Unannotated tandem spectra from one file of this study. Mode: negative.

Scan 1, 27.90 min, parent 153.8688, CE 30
153.8685 / 100%
61.9882 / 42%
109.0293 / 13%
94.9102 / 10%
76.9698 / 10%
94.9805 / 8%
151.8379 / 7%
88.0001 / 6%
93.9023 / 6%
108.0213 / 5%
118.8993 / 5%
125.0717 / 5%
85.0040 / 4%
82.0295 / 3%
92.9044 / 3%
96.9597 / 2%
112.0401 / 1%
135.9030 / 1%
95.8994 / 1%
69.0091 / 1%

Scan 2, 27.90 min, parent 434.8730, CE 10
304.9140 / 100%
434.8720 / 93%
174.9557 / 3%
305.9173 / 2%

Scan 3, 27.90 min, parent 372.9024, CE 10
304.9140 / 100%
372.9014 / 2%
305.9175 / 2%
174.9557 / 2%
278.9148 / 1%

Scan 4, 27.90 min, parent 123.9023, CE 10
123.9019 / 100%
95.8993 / 1%
95.0135 / 1%
67.0186 / 1%
68.0138 / 1%

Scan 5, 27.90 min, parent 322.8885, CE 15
174.9562 / 100%
232.8918 / 45%
102.9335 / 11%
260.8981 / 9%
276.8817 / 8%
248.8868 / 6%
279.8952 / 3%
146.9612 / 2%
173.8692 / 2%
191.9464 / 1%
130.9285 / 1%
192.9503 / 1%
220.8917 / 1%
250.9024 / 1%
106.9285 / 1%
266.8974 / 1%

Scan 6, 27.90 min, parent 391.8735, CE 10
323.8849 / 100%
279.8949 / 25%
174.9560 / 12%
345.8343 / 8%
324.8823 / 5%
391.8726 / 5%
242.9436 / 5%
345.7956 / 4%
347.8829 / 3%
346.8324 / 2%
346.7946 / 1%
322.8867 / 1%

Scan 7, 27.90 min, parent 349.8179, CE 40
156.8981 / 100%
110.9051 / 40%
126.9000 / 28%
61.9882 / 19%
175.8616 / 9%
297.8510 / 9%
147.9211 / 7%
112.9397 / 6%
103.9312 / 6%
220.9069 / 5%
185.8334 / 4%
279.8402 / 4%
137.8921 / 4%
202.8967 / 4%
169.8384 / 3%
140.8937 / 3%
90.9232 / 2%
225.8129 / 2%
125.9020 / 2%
138.8979 / 2%
127.8983 / 2%
108.8994 / 2%

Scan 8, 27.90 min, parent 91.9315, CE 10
91.9313 / 100%
92.0252 / 10%
90.9712 / 4%
92.0503 / 1%

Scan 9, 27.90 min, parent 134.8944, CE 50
99.9254 / 100%
134.8943 / 27%
100.9256 / 5%
65.0141 / 4%
92.0249 / 2%
97.9310 / 1%

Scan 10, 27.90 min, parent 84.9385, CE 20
83.9306 / 100%
84.9384 / 23%
84.9900 / 1%

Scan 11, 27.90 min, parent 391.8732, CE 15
279.8949 / 100%
323.8847 / 64%
174.9560 / 43%
345.8342 / 12%
242.9436 / 12%
283.8342 / 7%
255.8388 / 5%
347.8824 / 3%
345.7964 / 3%
346.8324 / 3%
324.8821 / 2%
175.9592 / 2%
277.8849 / 2%
302.8419 / 2%
278.8767 / 2%
301.8444 / 1%
280.8937 / 1%
363.8437 / 1%
148.9565 / 1%

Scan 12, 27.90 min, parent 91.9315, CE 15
91.9313 / 100%
65.0142 / 1%

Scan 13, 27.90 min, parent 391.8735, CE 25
174.9560 / 100%
279.8949 / 30%
255.8389 / 9%
242.9435 / 5%
148.9567 / 5%
146.9610 / 3%
175.9594 / 3%
267.8945 / 2%
283.8336 / 2%
262.0033 / 2%
234.8874 / 1%
301.8047 / 1%
193.9264 / 1%
257.8546 / 1%
232.8913 / 1%
251.9002 / 1%

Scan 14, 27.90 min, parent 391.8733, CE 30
174.9560 / 100%
146.9611 / 9%
279.8949 / 7%
255.8388 / 7%
148.9567 / 6%
242.9434 / 2%
175.9594 / 2%
267.8949 / 2%
262.0034 / 1%
147.9210 / 1%
149.9366 / 1%

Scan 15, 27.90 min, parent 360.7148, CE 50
126.9041 / 100%
360.7141 / 27%

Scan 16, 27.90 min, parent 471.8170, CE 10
323.8847 / 100%
322.8870 / 18%
279.8948 / 12%
321.9044 / 9%
471.8154 / 6%
381.8202 / 4%
174.9558 / 3%
322.8471 / 3%
427.8262 / 2%
313.8559 / 2%
324.8825 / 2%
278.8970 / 1%

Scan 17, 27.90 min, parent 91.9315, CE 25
91.9313 / 100%
65.0144 / 6%

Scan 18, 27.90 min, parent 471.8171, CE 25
174.9561 / 100%
279.8949 / 59%
232.8915 / 8%
191.9463 / 8%
323.8850 / 5%
276.8814 / 4%
260.8980 / 3%
321.9045 / 3%
175.9595 / 3%
267.8952 / 2%
248.8865 / 2%
309.8355 / 1%
102.9334 / 1%
146.9609 / 1%
325.8301 / 1%
234.8867 / 1%

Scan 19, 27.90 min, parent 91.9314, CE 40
91.9313 / 100%
65.0144 / 50%
74.9283 / 11%
86.0529 / 1%
63.0376 / 1%
86.0668 / 1%

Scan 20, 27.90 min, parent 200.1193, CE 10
200.1191 / 100%
172.8859 / 1%

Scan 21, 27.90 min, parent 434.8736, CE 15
304.9143 / 100%
434.8723 / 8%
174.9561 / 6%

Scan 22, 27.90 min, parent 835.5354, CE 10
835.5336 / 100%
834.5214 / 1%

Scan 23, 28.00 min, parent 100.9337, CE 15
100.9335 / 100%
73.0294 / 1%

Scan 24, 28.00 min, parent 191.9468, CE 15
61.9882 / 100%
163.9513 / 30%
191.9463 / 23%
123.9020 / 3%
57.9755 / 3%
103.9121 / 2%
147.9575 / 1%
147.9020 / 1%

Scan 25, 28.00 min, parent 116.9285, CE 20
116.9283 / 100%
99.9256 / 12%
73.0293 / 1%

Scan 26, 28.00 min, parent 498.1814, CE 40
453.1818 / 100%
125.8730 / 25%
418.2129 / 23%
454.1841 / 3%
450.2029 / 2%
174.9561 / 1%

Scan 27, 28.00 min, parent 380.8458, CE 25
256.8675 / 100%
174.9554 / 84%
164.9265 / 69%
136.8938 / 56%
266.8520 / 40%
126.9041 / 26%
238.8569 / 23%
120.8988 / 12%
312.1718 / 10%
175.9582 / 9%
146.9600 / 8%
222.8616 / 7%
269.8654 / 6%
268.8672 / 5%
250.9536 / 5%
86.9853 / 4%
250.8681 / 4%
363.1803 / 4%
312.8566 / 3%
278.8261 / 3%
176.9599 / 3%
136.9314 / 3%

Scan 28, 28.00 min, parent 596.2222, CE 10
596.2210 / 100%
460.7894 / 3%
448.8089 / 2%
312.8571 / 2%
460.8578 / 2%
304.9131 / 2%
446.8107 / 1%
324.8814 / 1%
380.8450 / 1%
444.8111 / 1%
528.7717 / 1%
528.7769 / 1%

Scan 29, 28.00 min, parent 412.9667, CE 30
168.9884 / 100%
218.9855 / 20%
118.9915 / 15%
187.0061 / 14%
174.9550 / 11%
288.8745 / 10%
152.9775 / 8%
306.8854 / 8%
118.9228 / 6%
202.9278 / 6%
265.1466 / 6%
148.9173 / 6%
146.9220 / 5%
158.9377 / 5%
210.8651 / 5%
282.9065 / 4%
368.9758 / 4%
104.9275 / 4%
328.9085 / 4%
148.9558 / 4%
128.9273 / 3%
311.1679 / 3%

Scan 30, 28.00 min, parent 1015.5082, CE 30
417.0099 / 100%
236.9462 / 26%
398.9993 / 25%
371.0045 / 21%
324.9624 / 18%
254.9571 / 14%
342.9733 / 11%
418.0130 / 7%
352.9937 / 6%
180.9195 / 5%
304.9119 / 4%
475.2125 / 4%
174.9536 / 3%
306.9513 / 3%
637.2661 / 3%
419.1862 / 2%
495.1801 / 2%
316.9725 / 2%
400.0032 / 2%
283.2619 / 2%
434.8707 / 2%
372.0106 / 2%

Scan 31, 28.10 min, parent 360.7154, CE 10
360.7145 / 100%
291.8836 / 3%
342.8701 / 1%
174.9555 / 1%

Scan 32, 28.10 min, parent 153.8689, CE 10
153.8685 / 100%
61.9882 / 3%
141.9124 / 2%
123.9019 / 1%
108.9886 / 1%
109.0292 / 1%
151.8378 / 1%

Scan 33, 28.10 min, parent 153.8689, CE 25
153.8685 / 100%
61.9882 / 15%
109.0294 / 5%
108.9886 / 3%
64.9987 / 2%
96.9598 / 2%
125.0718 / 1%
127.0259 / 1%
118.8995 / 1%
82.0295 / 1%
85.0040 / 1%
108.0214 / 1%
88.0001 / 1%
112.0402 / 1%

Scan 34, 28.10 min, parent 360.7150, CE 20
360.7142 / 100%
126.9042 / 2%
247.8933 / 2%
203.9032 / 2%
291.8831 / 1%
174.9552 / 1%

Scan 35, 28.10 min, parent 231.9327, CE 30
129.9362 / 100%
142.9441 / 89%
137.8980 / 87%
97.9464 / 31%
186.9340 / 30%
175.9418 / 25%
112.9855 / 24%
114.9492 / 22%
158.9390 / 21%
101.9413 / 20%
113.9413 / 17%
85.9464 / 15%
157.9312 / 15%
147.9468 / 14%
187.8813 / 11%
84.9386 / 11%
68.9956 / 9%
204.8841 / 8%
186.8735 / 7%
134.8651 / 7%
100.9335 / 6%
98.9541 / 6%

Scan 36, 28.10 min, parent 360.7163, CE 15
360.7148 / 100%
342.8703 / 3%
298.8807 / 2%
291.8839 / 1%
200.9131 / 1%
314.8756 / 1%
293.1789 / 1%
126.9048 / 1%
174.9558 / 1%

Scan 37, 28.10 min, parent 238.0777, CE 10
238.0774 / 100%
102.9565 / 1%
120.8992 / 1%
228.8728 / 1%

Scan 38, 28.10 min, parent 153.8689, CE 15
153.8685 / 100%
61.9882 / 5%
108.9886 / 2%
109.0293 / 1%
141.9123 / 1%
127.0259 / 1%
125.0718 / 1%

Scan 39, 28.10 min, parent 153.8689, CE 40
61.9882 / 100%
153.8684 / 57%
118.8996 / 47%
64.9987 / 32%
108.0215 / 14%
109.0293 / 12%
96.9885 / 10%
96.9598 / 9%
78.9587 / 7%
108.9883 / 4%
79.9570 / 4%
85.0040 / 3%
91.9118 / 3%
64.9454 / 3%
88.0001 / 1%
82.0295 / 1%
76.9697 / 1%

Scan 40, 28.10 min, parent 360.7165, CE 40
126.9049 / 100%
360.7148 / 49%
114.9490 / 3%
180.8575 / 3%
112.9546 / 3%
96.9600 / 3%
61.9881 / 2%
156.9231 / 2%
116.9281 / 2%
156.9443 / 1%
128.9281 / 1%
158.9386 / 1%
100.9331 / 1%
126.9337 / 1%
129.9360 / 1%

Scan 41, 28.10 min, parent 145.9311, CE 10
101.9408 / 100%
145.9307 / 12%
99.9257 / 8%
116.9875 / 7%
106.9435 / 4%
88.9330 / 3%
87.9251 / 2%
83.9308 / 2%
57.9509 / 2%
100.9333 / 2%
117.0126 / 2%
127.8701 / 2%
101.0605 / 1%

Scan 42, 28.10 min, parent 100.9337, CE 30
100.9335 / 100%
83.9308 / 37%
59.0136 / 1%
73.0292 / 1%

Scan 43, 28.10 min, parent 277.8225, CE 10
277.8214 / 100%
183.8345 / 19%
231.8712 / 6%
241.7936 / 2%
241.8844 / 1%
209.9187 / 1%
112.9854 / 1%
233.9858 / 1%
187.8813 / 1%
163.9133 / 1%
233.7799 / 1%
249.8816 / 1%
164.8368 / 1%
209.8792 / 1%

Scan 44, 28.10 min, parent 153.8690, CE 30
153.8685 / 100%
61.9882 / 32%
64.9987 / 11%
109.0294 / 8%
108.9886 / 8%
118.8995 / 5%
96.9599 / 4%
108.0215 / 3%
91.9119 / 2%
78.9587 / 2%
110.0325 / 1%
125.0718 / 1%
96.9884 / 1%
82.0296 / 1%
85.0041 / 1%
64.9455 / 1%
99.9255 / 1%
80.9649 / 1%
88.0002 / 1%

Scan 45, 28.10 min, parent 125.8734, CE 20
125.8731 / 100%
126.0308 / 2%
125.8992 / 1%

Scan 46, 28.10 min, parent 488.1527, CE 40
488.1508 / 100%
453.1820 / 25%
160.8420 / 20%
213.9077 / 4%
199.8919 / 4%
226.9156 / 3%
234.8610 / 3%
141.8679 / 2%
254.9469 / 2%
61.9881 / 2%
125.8730 / 2%
146.9384 / 1%
218.8684 / 1%
174.9559 / 1%
159.8783 / 1%
164.9270 / 1%
240.9314 / 1%
268.9628 / 1%
191.9461 / 1%

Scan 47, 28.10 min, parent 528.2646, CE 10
528.2635 / 100%
312.8568 / 1%

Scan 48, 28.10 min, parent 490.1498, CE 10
490.1482 / 100%

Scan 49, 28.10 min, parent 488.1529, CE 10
488.1509 / 100%
420.8418 / 2%

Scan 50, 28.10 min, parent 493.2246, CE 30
493.2236 / 100%
96.9589 / 6%
395.1892 / 5%
401.8075 / 2%
458.1281 / 2%
425.2000 / 2%
413.1992 / 1%
164.9260 / 1%
456.1311 / 1%
457.1346 / 1%

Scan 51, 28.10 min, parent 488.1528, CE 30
488.1508 / 100%
160.8420 / 1%
190.9282 / 1%
453.1821 / 1%
262.8586 / 1%

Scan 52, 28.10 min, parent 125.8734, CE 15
125.8731 / 100%
126.0307 / 4%
125.8991 / 1%

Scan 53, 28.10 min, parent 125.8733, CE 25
125.8731 / 100%
55.0300 / 1%

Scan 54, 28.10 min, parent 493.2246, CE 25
493.2236 / 100%
395.1895 / 3%
401.8074 / 2%
425.1998 / 1%
96.9585 / 1%
458.1271 / 1%
413.1997 / 1%

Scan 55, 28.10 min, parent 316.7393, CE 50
316.7387 / 100%
126.9042 / 70%
112.9846 / 4%
92.9190 / 4%
126.8802 / 3%
229.1590 / 1%
162.8383 / 1%
84.9378 / 1%
160.8412 / 1%
164.8353 / 1%
99.9248 / 1%
96.9591 / 1%
128.8771 / 1%
136.9089 / 1%

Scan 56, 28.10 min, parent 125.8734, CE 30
125.8731 / 100%
55.0299 / 1%

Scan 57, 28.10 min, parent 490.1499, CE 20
490.1480 / 100%
191.9461 / 1%

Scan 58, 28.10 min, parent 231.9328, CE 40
99.9257 / 100%
137.8981 / 89%
84.9386 / 43%
116.9284 / 33%
68.9956 / 31%
100.9335 / 30%
115.9206 / 25%
142.9441 / 24%
114.9492 / 23%
129.9363 / 21%
112.9855 / 19%
101.9413 / 9%
96.9599 / 7%
204.8838 / 7%
158.9390 / 7%
85.9463 / 6%
61.9882 / 6%
130.9440 / 5%
83.9306 / 4%
147.9467 / 4%
79.9572 / 4%
134.8650 / 4%

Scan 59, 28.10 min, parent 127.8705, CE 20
127.8701 / 100%
99.9370 / 1%

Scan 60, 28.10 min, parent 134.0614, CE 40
99.9257 / 100%
107.0362 / 66%
66.0096 / 65%
134.0607 / 28%
92.0250 / 19%
97.9308 / 18%
89.9165 / 14%
57.9753 / 13%
132.0451 / 10%
92.0503 / 5%
58.0375 / 3%
77.0393 / 3%
88.0481 / 2%
116.9395 / 2%
57.0342 / 2%
80.9646 / 2%
83.9998 / 2%
98.9465 / 2%
50.9365 / 2%
84.9494 / 2%
50.9486 / 2%
111.9687 / 2%

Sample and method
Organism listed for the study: Homo sapiens
Project: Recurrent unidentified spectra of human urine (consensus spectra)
